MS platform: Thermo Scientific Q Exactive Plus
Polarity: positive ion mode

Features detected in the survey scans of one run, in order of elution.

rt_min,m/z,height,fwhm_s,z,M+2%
11.97,714.389,1.1e6,4,-,-
11.97,641.013,1.1e6,4,-,-
11.97,773.425,1.0e6,3,-,-
11.97,669.386,9.8e5,5,-,-
11.97,705.648,9.7e5,4,-,-
11.97,552.960,9.5e5,5,-,-
11.97,729.398,9.5e5,5,-,-
11.97,611.662,9.4e5,4,3,-
11.97,588.431,9.1e5,5,-,-
11.97,709.730,8.5e5,6,3,-
11.97,650.869,8.4e5,5,-,-
11.97,683.636,7.8e5,3,-,-
11.97,567.636,7.3e5,5,-,-
11.97,544.404,7.3e5,5,-,-
11.97,617.349,7.1e5,4,-,-
11.97,683.887,7.1e5,4,-,-
11.97,628.352,6.8e5,6,-,-
11.97,99.013,6.7e5,11,-,-
11.97,880.478,6.6e5,5,-,-
11.97,668.885,6.2e5,5,-,-
11.97,650.618,5.7e5,6,-,-
11.97,113.059,5.3e5,72,-,-
11.97,100.075,5.0e5,98,-,-
11.97,562.317,4.8e5,7,-,-
11.97,509.269,4.7e5,4,-,-
11.99,441.372,4.0e6,3,1,-
11.99,423.361,3.1e6,3,-,-
11.99,670.362,1.4e6,3,3,-
11.99,635.415,1.1e6,3,-,-
11.99,661.624,1.0e6,4,-,-
11.99,88.076,9.4e5,5,-,-
11.99,606.341,8.9e5,4,-,-
11.99,716.656,8.1e5,5,-,-
11.99,590.313,7.7e5,4,-,-
11.99,616.320,7.3e5,3,-,-
11.99,556.285,6.3e5,5,-,-
11.99,131.070,5.5e5,17,-,-
12.00,373.273,1.8e6,3,-,-
12.00,735.425,6.8e5,7,-,-
12.01,110.521,6.2e5,11,-,-
12.02,676.482,8.5e5,4,-,-
12.02,99.013,6.3e5,3,-,-
12.02,598.361,5.0e5,4,-,-
12.04,97.425,6.0e5,7,-,-
12.04,101.059,5.4e5,8,-,-
12.05,338.216,1.5e6,4,-,-
12.05,720.508,7.7e5,4,-,-
12.05,110.521,6.7e5,4,-,-
12.05,384.308,4.8e5,3,-,-
12.06,135.080,2.3e6,5,1,-
12.06,107.085,6.6e5,5,-,-
12.06,132.102,6.6e5,113,-,-
12.08,288.253,4.2e6,4,1,-
12.08,339.268,3.4e6,2,1,-
12.08,426.305,3.0e6,5,1,-
12.08,537.341,1.1e6,2,-,-
12.08,609.271,1.1e6,3,1,-
12.08,409.279,1.0e6,5,-,-
12.08,393.299,9.0e5,2,-,-
12.08,767.457,8.9e5,3,-,-
12.08,440.285,8.3e5,9,-,-
12.08,577.333,7.7e5,3,-,-
12.08,413.297,5.7e5,5,-,-
12.08,91.054,5.6e5,8,-,-
12.09,479.337,6.7e5,6,-,-
12.09,435.310,6.7e5,4,-,-
12.09,518.295,6.1e5,3,-,-
12.09,470.331,5.8e5,4,-,-
12.10,403.320,1.4e6,3,-,-
12.10,456.367,1.0e6,3,-,-
12.10,385.309,9.0e5,3,-,-
12.10,439.356,6.7e5,3,-,-
12.10,457.323,6.2e5,5,2,-
12.10,307.102,5.0e5,2,-,-
12.12,501.349,5.4e5,5,2,-
12.13,583.254,2.7e6,3,1,-
12.13,498.362,1.6e6,7,1,-
12.13,450.378,8.7e5,3,-,-
12.13,254.247,8.2e5,2,-,-
12.13,523.362,5.8e5,4,2,-
12.14,225.148,5.9e5,3,-,-
12.14,410.274,5.4e5,5,1,-
12.15,200.995,6.8e5,8,-,-
12.17,300.289,6.8e5,3,-,-
12.18,332.315,2.3e6,4,1,-
12.18,99.013,1.2e6,13,-,-
12.19,461.143,1.9e6,4,-,-
12.19,478.170,1.4e6,2,-,-
12.19,110.521,1.4e6,13,-,-
12.19,443.133,1.3e6,3,-,-
12.19,1069.555,5.3e5,3,-,-
12.21,425.377,3.8e6,3,1,-
12.21,407.366,2.7e6,3,1,-
12.21,798.498,1.8e6,3,-,-
12.21,141.018,4.8e5,2,-,-
12.21,456.316,4.7e5,7,-,-
12.22,246.121,1.3e6,3,-,-
12.23,90.841,4.0e6,2,-,-
12.23,92.733,2.6e6,3,-,-
12.23,463.213,1.9e6,3,1,-
